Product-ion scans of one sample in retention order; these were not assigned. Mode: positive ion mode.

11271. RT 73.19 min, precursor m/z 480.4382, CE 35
# MAJOR (over 25%)
463.4671; 462.2248; 307.3662; 420.2800; 435.3038; 293.3062; 422.0960; 382.3741; 248.1888; 237.1818; 406.4052; 221.1277
# MINOR (up to 25%)
382.9904; 366.3275; 390.3488; 294.9649; 253.2131; 323.1452

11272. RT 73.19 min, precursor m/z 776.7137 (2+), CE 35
# MAJOR (over 25%)
758.7885; 524.4633; 507.0742; 691.9644
# MINOR (up to 25%)
650.1181; 463.5649; 592.6744; 1162.9269; 697.5813; 677.9749; 729.8675; 253.1118; 716.4916; 523.2797; 765.9510; 569.1633; 657.1226; 502.2834

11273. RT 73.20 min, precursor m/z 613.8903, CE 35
# MAJOR (over 25%)
595.1940; 344.0493; 487.2937; 325.2869; 553.4146; 255.0871; 441.2751; 483.1348; 361.0366; 525.4633
# MINOR (up to 25%)
567.3263; 509.6893; 321.1429; 424.7650; 442.3120; 568.3362; 381.2729; 295.1806

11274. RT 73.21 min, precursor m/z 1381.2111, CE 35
# MAJOR (over 25%)
919.8674; 1360.7310

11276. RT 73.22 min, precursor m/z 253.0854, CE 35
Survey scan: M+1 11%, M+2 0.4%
# MAJOR (over 25%)
151.0402
# MINOR (up to 25%)
238.1465; 128.9892; 225.1813; 197.0383; 169.0587; 151.9328; 167.2005; 178.9771; 239.0657; 185.0673; 165.0710; 251.0953; 140.8861; 171.0838; 122.9724

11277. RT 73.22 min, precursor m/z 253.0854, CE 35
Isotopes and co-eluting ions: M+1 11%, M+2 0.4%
# MAJOR (over 25%)
151.0263
# MINOR (up to 25%)
238.1509; 129.0752; 225.1101; 152.0157; 185.1261; 106.9676; 179.1384; 223.2720; 140.9530; 178.0401; 197.0345; 76.9719; 167.1219; 169.1728; 103.0128

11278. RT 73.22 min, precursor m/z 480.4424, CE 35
# MAJOR (over 25%)
462.2074; 419.8304; 436.3461; 392.3934; 364.3968; 283.2692
# MINOR (up to 25%)
321.0812; 453.2204; 414.8134; 435.2353; 237.0036; 335.8516; 349.4069; 393.2649; 405.3670; 431.3364; 433.9699; 463.4387

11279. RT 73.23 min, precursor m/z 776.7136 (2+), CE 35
# MAJOR (over 25%)
506.7421; 758.8164; 524.0980; 650.1811; 525.2797; 742.1161; 719.2633
# MINOR (up to 25%)
461.3065; 746.4208; 733.4149; 253.7186; 484.5486; 519.3732; 757.9901; 502.5139; 473.4714; 561.9916; 471.3433

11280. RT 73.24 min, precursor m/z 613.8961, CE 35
# MAJOR (over 25%)
568.1499; 596.2872; 360.9506; 362.1417; 487.1050; 295.3304; 553.4474; 595.4057; 555.3913; 365.3710; 577.6221; 577.0220; 344.1770; 567.4292
# MINOR (up to 25%)
442.4830; 311.2027; 425.4620; 481.2563

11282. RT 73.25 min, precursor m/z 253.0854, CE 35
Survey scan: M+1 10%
# MAJOR (over 25%)
151.0159
# MINOR (up to 25%)
129.0062; 238.0687; 225.2007; 151.9506; 197.1230; 102.9567; 104.8489; 211.0048; 238.9582; 154.1340; 178.9664; 209.9725; 167.1322; 169.0546

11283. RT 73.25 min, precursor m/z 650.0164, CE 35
# MAJOR (over 25%)
397.9659; 524.0074
# MINOR (up to 25%)
604.0831; 351.9364; 308.0883; 603.4415; 326.0195; 621.8990; 253.2443; 631.4450; 575.4409; 503.4910

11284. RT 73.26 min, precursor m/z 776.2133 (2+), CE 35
# MAJOR (over 25%)
650.2010; 718.1356; 757.8539; 625.2748; 467.2007; 506.2145; 325.1189; 509.6057; 467.9530; 784.6084; 255.3874; 628.3655; 265.1742; 732.3475; 431.0780; 615.6245; 375.4742; 735.9737

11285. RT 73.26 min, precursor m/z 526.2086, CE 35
# MAJOR (over 25%)
400.2394; 399.4263
# MINOR (up to 25%)
507.3326; 508.3633; 353.3227; 465.5280; 438.0046; 451.3268; 374.3838; 408.4549; 505.4463; 517.6307; 350.2381; 480.1736; 368.0511; 448.2782; 338.2134; 352.3530

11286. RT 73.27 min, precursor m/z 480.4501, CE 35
# MAJOR (over 25%)
462.4107; 463.3837; 423.4229; 321.3000; 419.3014; 253.3069; 421.2752; 425.0284; 333.0837; 338.9201; 179.0386
# MINOR (up to 25%)
422.5204; 427.3224; 407.1899; 194.9843; 409.7709; 337.2015; 406.3232

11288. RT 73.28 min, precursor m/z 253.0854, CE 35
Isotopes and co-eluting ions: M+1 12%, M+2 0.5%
# MAJOR (over 25%)
150.9673
# MINOR (up to 25%)
238.0916; 128.9721; 225.1447; 239.2446; 167.1776; 151.9582; 197.0879; 169.1232; 185.1924; 102.9823; 191.1095; 183.0213; 130.0665; 178.2088; 108.9797; 157.1544; 211.0661

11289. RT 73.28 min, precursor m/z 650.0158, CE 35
# MAJOR (over 25%)
398.0248; 524.0489
# MINOR (up to 25%)
604.0140; 352.1155; 308.0728; 603.2646; 561.2258; 621.6748; 605.4369

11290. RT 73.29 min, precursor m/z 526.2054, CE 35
# MAJOR (over 25%)
399.4885; 400.3694
# MINOR (up to 25%)
398.4700; 413.8504; 408.3777; 485.0380; 508.5804; 295.2621; 468.4716; 419.1178; 433.2264; 507.8455; 491.0720; 419.8176; 461.9991; 273.2100; 249.1000; 274.9297

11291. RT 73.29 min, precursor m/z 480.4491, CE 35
# MAJOR (over 25%)
463.1992; 434.3672; 462.4145; 392.1490; 438.8692; 446.4207; 407.0356; 471.9135; 179.1267; 337.0142; 221.7847; 406.0481; 445.7845
# MINOR (up to 25%)
415.8557; 422.3617; 334.3131; 447.4795; 401.2961

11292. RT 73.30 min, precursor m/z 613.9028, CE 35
# MAJOR (over 25%)
568.0638; 361.1005; 595.0012; 553.3802; 596.0516; 540.3710; 397.2429; 581.5267; 567.2783; 425.2073; 437.3157; 365.1652; 428.1796; 342.0096; 525.4826; 381.2294; 235.0407; 587.2975

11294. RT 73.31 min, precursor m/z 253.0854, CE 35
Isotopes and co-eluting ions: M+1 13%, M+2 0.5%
# MAJOR (over 25%)
151.0227; 151.9848
# MINOR (up to 25%)
239.1111; 238.0947; 226.1792; 128.9189; 225.2622; 129.8947; 198.0639; 179.1646; 168.1837

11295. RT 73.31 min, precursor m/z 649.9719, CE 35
# MAJOR (over 25%)
398.0563; 524.1139
# MINOR (up to 25%)
604.1015; 397.3227; 352.0646; 308.0482; 603.3647; 633.5576; 621.9116; 326.1839; 396.0812

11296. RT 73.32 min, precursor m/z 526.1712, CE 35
# MAJOR (over 25%)
399.4442; 400.3340
# MINOR (up to 25%)
398.4426; 354.0848; 467.5389; 464.7974; 508.1075; 465.4466; 367.2681; 408.6807; 507.4763; 495.2453; 253.0464; 220.9789; 350.2728; 303.0870; 205.0263; 482.0029

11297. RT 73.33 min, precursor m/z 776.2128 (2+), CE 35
# MAJOR (over 25%)
524.7784; 758.6390; 523.8514; 486.4775
# MINOR (up to 25%)
719.6702; 713.6915; 642.9141; 741.1395; 689.8923; 506.8950; 759.4064; 435.1876; 367.3178; 688.2932; 618.3344; 535.5168; 712.5135; 417.2528

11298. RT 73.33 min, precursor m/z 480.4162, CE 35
# MAJOR (over 25%)
463.2495; 462.3263; 252.9099; 434.7115; 445.0949
# MINOR (up to 25%)
436.0830; 337.3768; 422.2937; 309.9866; 195.0138; 316.2697; 362.0147; 237.2169; 437.1742; 175.1105; 221.2785; 308.2566; 438.4284

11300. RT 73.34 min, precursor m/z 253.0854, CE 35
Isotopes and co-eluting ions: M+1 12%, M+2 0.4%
# MAJOR (over 25%)
151.0144; 152.0372
# MINOR (up to 25%)
239.1288; 128.9391; 238.1645; 226.1233; 130.0827; 225.1062; 167.0828; 198.1534; 168.1001; 185.1172; 179.1951; 197.1412; 106.9712; 180.0946; 166.2179

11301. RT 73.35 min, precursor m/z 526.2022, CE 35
# MAJOR (over 25%)
399.7827; 398.9662
# MINOR (up to 25%)
400.7123; 508.2208; 465.8162; 507.3741; 409.3194; 450.4048; 363.2384; 509.3425; 267.0712; 433.1171; 495.6014; 424.3542; 438.3979; 452.3533; 184.7996; 480.1188

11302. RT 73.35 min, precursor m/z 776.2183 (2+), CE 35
# MAJOR (over 25%)
523.9588; 758.0637; 461.7949; 523.2019; 607.2180; 309.8142; 457.2408; 578.1306; 647.5180; 367.7603; 1045.6084; 649.4067
# MINOR (up to 25%)
756.0008; 337.2261; 505.5293; 242.0952; 545.3322; 236.0065

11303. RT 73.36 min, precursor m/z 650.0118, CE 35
# MAJOR (over 25%)
398.0295; 524.1290
# MINOR (up to 25%)
603.8387; 351.9703; 308.0028; 575.4504; 631.5798; 621.9538; 326.1392; 427.0064

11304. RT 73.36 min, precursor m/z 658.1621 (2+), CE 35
# MAJOR (over 25%)
531.6090
# MINOR (up to 25%)
405.1365; 406.0361; 639.8900; 251.1886; 622.9006; 527.6509; 253.2885; 595.0873; 465.5002; 583.4783; 648.6212; 532.2668; 209.0662; 427.5286; 293.2783; 437.3809; 395.1100

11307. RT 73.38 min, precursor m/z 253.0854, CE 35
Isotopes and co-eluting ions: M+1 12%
# MAJOR (over 25%)
150.9918; 151.9885
# MINOR (up to 25%)
239.1743; 129.0593; 226.1891; 130.1462; 238.0269; 197.0836; 225.1606; 168.1936; 166.0033; 153.0177; 170.0764; 198.2295; 103.9942; 167.0086; 179.9762; 179.0764

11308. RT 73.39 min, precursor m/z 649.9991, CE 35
# MAJOR (over 25%)
398.0038; 524.0649
# MINOR (up to 25%)
604.0591; 352.0839; 308.0002; 603.4500; 631.8374; 326.1254

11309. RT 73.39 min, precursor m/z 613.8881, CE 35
# MAJOR (over 25%)
361.1697; 596.4465; 553.1473; 585.8689; 365.1801; 316.2070; 360.3246; 595.0216; 439.1235; 487.3545; 567.2412; 555.2565; 535.4527; 399.3852; 568.1703; 314.9479; 465.2692; 383.2369

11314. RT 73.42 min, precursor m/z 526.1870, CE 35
# MAJOR (over 25%)
400.3832; 399.0820; 399.7527
# MINOR (up to 25%)
508.4868; 507.5008; 450.1443; 509.2120; 426.4376; 468.2044; 295.2665; 411.9186; 420.2885; 278.2206; 419.0630; 365.3948; 180.8879; 282.8347; 437.3495

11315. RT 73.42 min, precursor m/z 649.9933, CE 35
# MAJOR (over 25%)
398.0473; 523.9958
# MINOR (up to 25%)
604.0615; 352.1618; 397.4177; 308.0275; 603.3779; 621.6396; 632.3080; 351.1660; 561.1053; 614.1319; 631.5013; 396.1227; 293.1463; 589.4575

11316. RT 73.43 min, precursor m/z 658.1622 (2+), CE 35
# MAJOR (over 25%)
531.4713; 405.9157; 405.0241
# MINOR (up to 25%)
532.1622; 599.2889; 555.7225; 612.2300; 626.3015; 640.2534; 411.5665; 409.4766; 468.1847; 371.1902; 564.9166; 467.3617; 267.1714; 512.0035; 535.3864

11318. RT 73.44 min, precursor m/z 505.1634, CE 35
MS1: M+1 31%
# MAJOR (over 25%)
253.1733
# MINOR (up to 25%)
487.3301; 379.0771; 403.4532; 446.2660; 358.3929; 373.1672; 417.4857; 331.3323; 445.3994; 276.2928; 267.2159

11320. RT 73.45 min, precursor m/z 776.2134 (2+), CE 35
# MAJOR (over 25%)
524.1798; 691.9708; 603.2743; 407.2496; 696.4716; 749.1039; 757.3582; 510.9554; 471.2310; 765.7648; 381.8060; 480.9983; 659.5632; 346.0396; 563.2786; 519.4702
# MINOR (up to 25%)
266.1070; 523.3100

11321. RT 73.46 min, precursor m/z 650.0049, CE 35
# MAJOR (over 25%)
398.0364; 524.0976
# MINOR (up to 25%)
603.9456; 352.0630; 307.9855; 603.2188; 561.5618; 621.6447; 612.6036; 435.3408; 381.1928; 293.1411; 632.1254; 395.8428

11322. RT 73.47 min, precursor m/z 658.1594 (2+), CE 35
# MAJOR (over 25%)
531.4949; 405.2145; 532.1338; 406.1956; 466.9236; 597.9601; 598.6907; 509.1907; 621.6098; 640.5630; 295.2545; 639.7582; 608.3596; 609.4617
# MINOR (up to 25%)
512.7368; 578.0911; 611.4895; 596.2534

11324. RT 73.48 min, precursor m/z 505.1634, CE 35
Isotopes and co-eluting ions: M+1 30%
# MAJOR (over 25%)
253.1609; 254.0914
# MINOR (up to 25%)
488.4194; 461.4204; 487.2232; 447.4382; 443.3806; 460.0753; 478.2808; 181.1395; 489.4971; 400.3705; 436.3895; 359.0815; 455.9369; 357.3658; 318.3812; 441.9732

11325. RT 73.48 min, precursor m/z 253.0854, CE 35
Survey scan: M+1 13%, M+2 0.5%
# MAJOR (over 25%)
151.9607; 152.9362; 151.0894; 240.1682
# MINOR (up to 25%)
130.0564; 227.1009; 168.9461; 131.0414; 129.0907; 199.1866; 102.9812; 167.0196; 209.0764; 241.1528; 225.2737; 156.0762; 187.2104; 166.1735

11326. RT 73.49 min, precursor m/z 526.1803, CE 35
# MAJOR (over 25%)
399.3311; 400.3602
# MINOR (up to 25%)
508.3203; 466.4443; 411.2976; 509.1312; 408.1838; 409.0212; 412.1560; 467.4623; 481.8054; 477.3727; 326.3932; 480.2502; 452.3257; 465.2988; 420.0616; 222.0981

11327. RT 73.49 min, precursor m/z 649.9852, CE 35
# MAJOR (over 25%)
398.0629; 524.1284
# MINOR (up to 25%)
603.9597; 351.9661; 631.3473; 307.9014; 459.1355; 325.8964; 310.8929; 517.2921; 576.4765; 507.2725; 589.5449; 443.3855; 396.1433

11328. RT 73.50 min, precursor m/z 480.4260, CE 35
# MAJOR (over 25%)
462.3891; 423.0588; 391.3129; 378.2858; 253.2507
# MINOR (up to 25%)
463.2102; 436.8976; 162.0192; 322.9895; 327.1912; 347.1317; 382.3651; 310.3799; 207.0548; 193.1918; 290.2874; 296.1497; 403.8296

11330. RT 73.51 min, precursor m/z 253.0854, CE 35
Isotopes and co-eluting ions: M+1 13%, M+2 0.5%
# MAJOR (over 25%)
151.9544; 152.9469; 150.9604; 240.1421
# MINOR (up to 25%)
129.9774; 227.0923; 239.1349; 129.1415; 199.0710; 226.0456; 187.1447; 102.9761; 154.0764; 131.0716; 169.1230; 237.1916; 181.0659; 183.0818

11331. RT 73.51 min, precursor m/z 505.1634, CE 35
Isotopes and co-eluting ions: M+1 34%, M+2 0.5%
# MAJOR (over 25%)
253.1021; 489.4501; 255.1338; 254.1599; 447.3585; 488.7273
# MINOR (up to 25%)
419.3149; 461.2307; 398.1251; 460.2455; 292.9288; 478.2590; 275.1410; 197.0028; 287.1082; 404.4356; 319.2246; 393.1927

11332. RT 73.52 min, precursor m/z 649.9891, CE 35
# MAJOR (over 25%)
397.9959; 524.1240
# MINOR (up to 25%)
603.9908; 351.9861; 307.9597; 631.6274; 621.9276; 326.0564; 293.1008; 595.2328; 591.4729; 549.2333; 459.4186; 561.2722; 632.5189; 575.1451; 321.3483; 289.1298

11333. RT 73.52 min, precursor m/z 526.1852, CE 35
# MAJOR (over 25%)
509.2713; 466.8730; 489.3863; 367.2643; 393.1798; 507.4337; 508.4000; 366.0627; 464.2388; 311.2797; 517.4953; 410.4246; 451.5063; 421.8047; 224.0830; 362.0081; 454.0939; 395.9536

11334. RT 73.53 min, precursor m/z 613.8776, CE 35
# MAJOR (over 25%)
361.0137; 553.3351; 595.5428; 555.3776; 267.2452; 237.0980; 395.4003; 362.1147; 369.2381; 594.7484; 604.1984; 353.3293; 488.5896; 343.9735; 253.0904; 307.2514; 581.5890; 532.2917

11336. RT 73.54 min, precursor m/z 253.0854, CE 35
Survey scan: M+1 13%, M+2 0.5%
# MAJOR (over 25%)
151.9925; 152.9109; 150.9986; 240.1471
# MINOR (up to 25%)
227.1192; 129.9310; 239.1715; 129.0075; 199.0713; 237.1866; 130.8808; 180.0011; 186.0557; 169.1180; 187.0689; 169.8405; 191.2242; 181.0599

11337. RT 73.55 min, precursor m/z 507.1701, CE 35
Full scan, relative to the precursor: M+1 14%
# MAJOR (over 25%)
254.0882; 253.1422; 449.1553; 255.2058; 489.3249; 447.3692; 461.4488; 419.1744
# MINOR (up to 25%)
349.0876; 277.3302; 398.7234; 281.2443; 329.2500; 365.3657; 456.0597; 263.2495; 433.3541; 477.2202

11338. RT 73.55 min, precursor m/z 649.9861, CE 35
# MAJOR (over 25%)
398.0007; 524.0317
# MINOR (up to 25%)
603.9250; 352.0582; 631.5870; 396.4347; 575.3971; 589.7666; 308.0423; 435.1297; 521.2677; 609.0432; 592.3889; 489.3745; 478.1830; 459.3976; 477.0287; 392.0156

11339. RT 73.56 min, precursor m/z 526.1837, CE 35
# MAJOR (over 25%)
399.7835; 507.7916
# MINOR (up to 25%)
479.4879; 465.4304; 400.8528; 396.2573; 498.1852; 410.4853; 424.4272; 467.1028; 484.4966; 407.1542; 409.7557; 265.2445; 480.4396; 468.4761; 323.2256; 198.1985

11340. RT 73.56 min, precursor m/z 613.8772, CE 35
# MAJOR (over 25%)
553.3643; 595.4438; 253.0883; 596.3282; 441.2715; 539.0671; 525.3690; 555.4575; 269.1074; 325.1795; 554.3364; 483.3223; 361.1127; 425.4040
# MINOR (up to 25%)
579.1535; 568.4370; 411.2166; 423.2208

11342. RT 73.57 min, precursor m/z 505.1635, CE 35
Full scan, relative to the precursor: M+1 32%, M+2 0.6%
# MAJOR (over 25%)
449.4000; 254.2027; 255.1353; 488.3785; 461.3034; 489.3175; 253.1693; 447.2709; 395.2101; 345.0994; 418.9268
# MINOR (up to 25%)
471.1715; 490.4322; 289.3211; 333.3860; 335.2040; 361.1523; 287.1953

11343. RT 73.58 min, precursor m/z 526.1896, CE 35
# MAJOR (over 25%)
399.8849; 508.3091; 509.2940
# MINOR (up to 25%)
399.1618; 485.5020; 438.2398; 307.0590; 327.1691; 238.1441; 479.9167; 338.2769; 368.4312; 265.2321; 445.2632; 452.0204; 410.3577; 491.2924; 278.2462

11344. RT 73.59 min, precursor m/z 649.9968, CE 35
# MAJOR (over 25%)
397.9965; 524.1392
# MINOR (up to 25%)
603.9262; 352.0520; 631.4249; 603.2800; 561.3988; 465.0208; 573.5679; 586.5917; 295.1796; 285.1357; 326.1199; 632.3016; 255.0233; 459.1945; 595.2040; 459.9257

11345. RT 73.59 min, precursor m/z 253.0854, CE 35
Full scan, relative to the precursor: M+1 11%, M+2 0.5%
# MAJOR (over 25%)
150.9537
# MINOR (up to 25%)
237.9984; 197.1384; 185.0068; 167.0005; 129.0078; 151.9953; 225.0885; 239.1434; 169.0867; 170.9838; 129.9232; 179.0375; 147.1250

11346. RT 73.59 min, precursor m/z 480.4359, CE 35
# MAJOR (over 25%)
462.1374; 463.6989; 393.2851; 452.3108; 420.4598; 392.3033; 341.9812; 422.2127
# MINOR (up to 25%)
419.3899; 405.4911; 376.4637; 169.2195; 275.1507; 378.1998; 361.2936; 407.2762; 463.0646; 178.1729

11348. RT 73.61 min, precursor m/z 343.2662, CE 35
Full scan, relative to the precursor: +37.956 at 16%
# MAJOR (over 25%)
325.2435
# MINOR (up to 25%)
307.0973; 247.2663

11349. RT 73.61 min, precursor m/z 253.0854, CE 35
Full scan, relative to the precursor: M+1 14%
# MAJOR (over 25%)
150.9221
# MINOR (up to 25%)
238.0859; 225.1309; 151.9131; 197.0863; 103.0157; 184.8468; 103.9414; 178.9999; 106.9877; 94.9805; 167.1697; 169.0020; 119.0486; 124.9215; 122.9627; 193.9147; 191.1629

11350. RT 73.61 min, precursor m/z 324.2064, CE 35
# MAJOR (over 25%)
268.1218
# MINOR (up to 25%)
212.1184

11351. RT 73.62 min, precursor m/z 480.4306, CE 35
# MAJOR (over 25%)
462.5136; 421.2387; 434.4398; 393.4002; 253.0414; 279.2206; 420.2912; 365.3875; 436.3194; 439.0729
# MINOR (up to 25%)
305.2694; 344.6737; 254.0701; 444.7513; 448.7376; 450.1400; 463.4268; 469.3346

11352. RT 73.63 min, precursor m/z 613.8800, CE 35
# MAJOR (over 25%)
595.2218; 596.1082; 553.2391; 441.2991; 395.1039; 236.8464; 537.5355; 525.1129; 339.2537; 554.6277; 497.3488; 253.0672; 355.2272; 277.0837; 506.4811; 567.3041; 357.3061; 486.8389

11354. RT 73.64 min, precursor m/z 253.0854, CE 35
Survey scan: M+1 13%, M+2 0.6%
# MAJOR (over 25%)
151.0040
# MINOR (up to 25%)
238.1302; 225.0942; 128.9745; 197.1071; 152.0126; 169.1186; 183.1760; 103.0432; 152.9511; 176.1304; 184.9466; 155.0147; 166.9007; 123.0831; 239.1193; 179.0579; 207.1514

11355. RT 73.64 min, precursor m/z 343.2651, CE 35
# MAJOR (over 25%)
325.2154
# MINOR (up to 25%)
307.1370; 123.0064

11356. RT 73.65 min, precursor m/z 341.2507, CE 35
# MAJOR (over 25%)
323.2711
# MINOR (up to 25%)
247.1557; 305.1979; 135.0893; 121.0521; 149.1519; 108.9580; 299.2939; 173.0604; 245.3053; 223.1743; 146.9985; 209.1234; 295.1645; 205.0984; 160.9877; 217.0060; 325.2280

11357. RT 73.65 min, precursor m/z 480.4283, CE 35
# MAJOR (over 25%)
462.3738; 421.4934; 420.0510; 461.7056; 422.4647
# MINOR (up to 25%)
443.9218; 360.2771; 298.3140; 281.2570; 280.3109; 224.2595; 419.2364; 294.2120; 295.1318; 378.2553; 334.1665; 380.3103; 439.1087

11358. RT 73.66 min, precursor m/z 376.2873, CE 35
# MAJOR (over 25%)
341.2125; 359.1878; 360.1824; 345.2023; 312.2175; 330.3929; 161.1875; 326.9959; 357.2883; 334.7860
# MINOR (up to 25%)
112.9400; 230.0603; 291.3334; 130.0243; 314.0593; 367.0199; 121.9634; 320.0575

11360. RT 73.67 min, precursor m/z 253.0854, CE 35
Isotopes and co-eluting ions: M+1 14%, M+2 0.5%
# MAJOR (over 25%)
150.9865
# MINOR (up to 25%)
238.0169; 129.0763; 225.0866; 197.0655; 179.1280; 185.1275; 167.1528; 151.9936; 178.0128; 207.2607; 102.9737; 191.0301; 165.1453

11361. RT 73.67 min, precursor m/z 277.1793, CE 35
# MAJOR (over 25%)
235.1468
# MINOR (up to 25%)
177.1573

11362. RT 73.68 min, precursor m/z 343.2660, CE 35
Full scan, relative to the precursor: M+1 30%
# MAJOR (over 25%)
325.2444
# MINOR (up to 25%)
307.2852

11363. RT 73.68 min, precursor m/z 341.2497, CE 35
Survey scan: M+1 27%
# MAJOR (over 25%)
323.2834
# MINOR (up to 25%)
305.2068; 247.2588; 135.0654; 121.0270; 108.9260; 160.9444; 149.0308; 209.1415; 245.1786; 183.2337; 253.1495; 299.1926; 296.3615; 175.1012; 146.9847; 231.1050; 189.1398

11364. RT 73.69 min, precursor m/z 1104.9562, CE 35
# MAJOR (over 25%)
901.4574; 1076.6793

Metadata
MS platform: LTQ-FT (Thermo Fisher Scientific)
Sample: a blank or control run
Project: LC-MS analysis of parsley
